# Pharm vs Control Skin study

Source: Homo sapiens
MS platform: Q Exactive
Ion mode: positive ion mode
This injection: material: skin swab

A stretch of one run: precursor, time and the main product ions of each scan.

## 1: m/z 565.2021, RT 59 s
110.0744 [39]
122.8620 [37]
141.1037 [38]
146.0600 [159]
188.0707 [999]
190.1355 [36]
205.0976 [286]
205.1405 [38]
231.0431 [41]
313.9842 [62]
314.0154 [90]
329.3175 [47]

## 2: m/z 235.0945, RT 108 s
82.8992 [54]
84.8813 [52]
135.0801 [95]
149.9085 [64]
153.0915 [124]
235.0942 [999]

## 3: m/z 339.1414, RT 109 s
117.8819 [55]
199.1784 [56]
250.7355 [52]
279.1212 [73]
314.1568 [79]
314.1884 [125]
339.1423 [999]

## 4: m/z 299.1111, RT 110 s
99.0441 [137]
123.0421 [53]
149.0970 [48]
181.0864 [63]
197.0810 [83]
211.8541 [46]
221.1166 [67]
251.1266 [97]
263.0927 [109]
263.1265 [61]
281.1378 [180]
299.1105 [999]

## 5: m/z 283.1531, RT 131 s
95.0492 [42]
95.0855 [28]
99.0443 [159]
101.0597 [26]
109.0651 [37]
121.1011 [25]
123.0805 [44]
137.0960 [27]
149.0967 [33]
165.0909 [44]
183.1022 [55]
189.0915 [33]
205.1229 [55]
207.1020 [33]
225.1112 [36]
247.1334 [100]
265.1428 [328]
283.1517 [999]

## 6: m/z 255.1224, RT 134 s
99.0443 [284]
99.0807 [154]
109.0650 [261]
111.0806 [209]
121.0650 [142]
125.0599 [139]
127.0754 [143]
137.0961 [169]
149.0959 [166]
159.0808 [166]
167.0704 [999]
173.0964 [139]
177.0911 [315]
191.1067 [295]
219.1019 [472]
237.1121 [473]
237.1494 [143]
255.1209 [559]

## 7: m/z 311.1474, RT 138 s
71.0494 [108]
95.0493 [125]
95.0857 [78]
97.0649 [76]
99.0444 [88]
109.0645 [77]
123.0804 [80]
125.0596 [128]
125.0968 [98]
127.0754 [105]
139.0760 [81]
151.0754 [82]
209.1170 [140]
211.0770 [116]
247.1362 [72]
251.1259 [73]
293.1402 [125]
311.1476 [999]

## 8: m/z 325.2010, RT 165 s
85.0650 [89]
93.0701 [88]
95.0492 [129]
95.0856 [96]
97.0650 [95]
99.0441 [241]
107.0856 [82]
109.0648 [175]
119.0857 [86]
123.0806 [153]
125.0964 [85]
149.0961 [95]
165.0916 [91]
179.1073 [90]
181.0497 [479]
197.1173 [99]
207.1382 [87]
325.1993 [999]

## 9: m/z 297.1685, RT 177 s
81.0703 [145]
95.0496 [190]
95.0855 [267]
97.0652 [148]
99.0443 [208]
107.0854 [192]
109.0648 [258]
111.0805 [221]
123.0810 [169]
125.0599 [278]
125.0967 [158]
135.0810 [182]
149.0971 [190]
153.0919 [188]
243.1392 [162]
261.1496 [246]
279.1634 [212]
297.1676 [999]

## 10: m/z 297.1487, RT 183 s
81.0701 [234]
95.0856 [260]
99.0441 [269]
99.0805 [725]
107.0493 [596]
125.0962 [275]
133.0649 [894]
161.1327 [229]
173.0960 [208]
191.1066 [182]
199.0756 [196]
211.0758 [415]
213.0917 [197]
223.0757 [447]
237.0914 [999]
251.1071 [178]
279.1375 [888]
297.1467 [808]

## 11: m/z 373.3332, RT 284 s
81.0702 [22]
95.0855 [27]
268.2637 [261]
269.2671 [465]
270.2702 [999]

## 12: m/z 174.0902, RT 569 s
65.0264 [121]
89.8608 [36]
91.0629 [38]
92.0370 [415]
111.0553 [87]
133.0635 [470]
148.0681 [40]
174.0903 [999]
